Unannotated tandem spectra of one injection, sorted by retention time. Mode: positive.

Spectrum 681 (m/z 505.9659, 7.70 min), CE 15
{88.022, 4} | {117.114, 2} | {221.912, 4} | {249.042, 2} | {257.134, 2} | {297.110, 3} | {333.409, 11} | {377.211, 2} | {422.926, 2} | {428.098, 2} | {431.259, 2} | {439.252, 2} | {447.278, 2} | {469.284, 5} | {469.292, 2} | {469.302, 2} | {469.791, 3} | {484.271, 4} | {484.280, 2} | {498.686, 3} | {504.207, 3} | {505.967, 100}

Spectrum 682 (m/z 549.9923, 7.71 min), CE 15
{133.085, 3} | {156.889, 2} | {183.998, 2} | {184.071, 10} | {345.211, 3} | {366.659, 3} | {367.192, 3} | {385.950, 2} | {387.234, 2} | {425.308, 6} | {456.958, 2} | {461.529, 2} | {472.867, 3} | {477.258, 3} | {485.282, 3} | {493.279, 2} | {496.461, 2} | {499.397, 3} | {505.967, 3} | {506.300, 3} | {520.324, 3} | {549.991, 100}

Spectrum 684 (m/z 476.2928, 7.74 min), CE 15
{60.945, 1} | {69.921, 2} | {70.898, 4} | {71.098, 3} | {71.936, 1} | {77.878, 1} | {88.022, 3} | {117.855, 2} | {121.133, 1} | {121.884, 1} | {182.101, 1} | {239.120, 2} | {252.893, 1} | {296.957, 1} | {313.834, 2} | {333.095, 1} | {334.100, 1} | {343.311, 1} | {406.246, 2} | {424.815, 1} | {470.729, 2} | {476.292, 100}

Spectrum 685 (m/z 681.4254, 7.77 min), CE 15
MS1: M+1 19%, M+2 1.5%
{151.087, 1} | {681.425, 100}

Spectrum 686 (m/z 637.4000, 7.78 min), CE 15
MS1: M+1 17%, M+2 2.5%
{637.398, 100} | {637.893, 44}

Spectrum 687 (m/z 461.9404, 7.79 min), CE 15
{55.054, 8} | {67.053, 8} | {81.879, 8} | {124.088, 9} | {140.012, 12} | {171.971, 7} | {253.198, 10} | {271.339, 16} | {280.244, 8} | {282.801, 7} | {336.694, 17} | {377.211, 8} | {399.238, 13} | {403.223, 10} | {404.681, 13} | {419.215, 7} | {421.238, 10} | {427.953, 7} | {441.247, 12} | {457.835, 8} | {461.934, 48} | {461.944, 100}

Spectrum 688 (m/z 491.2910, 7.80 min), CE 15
{85.029, 1} | {131.087, 1} | {141.021, 1} | {173.146, 1} | {187.080, 1} | {301.160, 1} | {346.287, 1} | {422.861, 1} | {439.722, 1} | {467.160, 1} | {476.473, 1} | {491.298, 100}

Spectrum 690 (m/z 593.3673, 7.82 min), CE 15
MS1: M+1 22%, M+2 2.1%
{569.672, 1} | {593.371, 100}

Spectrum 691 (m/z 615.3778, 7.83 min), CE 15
{151.086, 1} | {513.277, 1} | {596.682, 1} | {601.971, 1} | {613.701, 1} | {615.378, 100}

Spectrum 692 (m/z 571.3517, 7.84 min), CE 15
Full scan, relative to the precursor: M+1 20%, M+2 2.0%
{64.887, 2} | {316.928, 1} | {373.231, 1} | {439.174, 1} | {522.453, 1} | {535.315, 1} | {539.078, 1} | {564.331, 1} | {571.352, 100}

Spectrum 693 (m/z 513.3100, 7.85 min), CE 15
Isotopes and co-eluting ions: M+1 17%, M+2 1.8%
{82.923, 1} | {125.059, 1} | {133.032, 1} | {245.134, 1} | {295.814, 1} | {300.242, 1} | {329.191, 1} | {387.231, 1} | {392.022, 1} | {405.042, 1} | {438.964, 1} | {440.650, 1} | {451.368, 1} | {456.449, 1} | {461.270, 1} | {474.801, 1} | {476.789, 1} | {489.577, 1} | {491.292, 1} | {492.950, 1} | {503.311, 1} | {513.311, 100}

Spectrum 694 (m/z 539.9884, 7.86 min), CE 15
{133.086, 2} | {181.940, 2} | {336.307, 2} | {400.237, 2} | {420.392, 2} | {447.255, 2} | {447.743, 2} | {452.440, 2} | {456.162, 2} | {459.933, 2} | {470.379, 2} | {472.653, 2} | {490.285, 3} | {501.285, 2} | {505.233, 2} | {506.275, 2} | {520.023, 3} | {520.295, 3} | {523.858, 2} | {529.319, 2} | {537.081, 2} | {539.991, 100}

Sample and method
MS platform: Waters SYNAPT G2-S
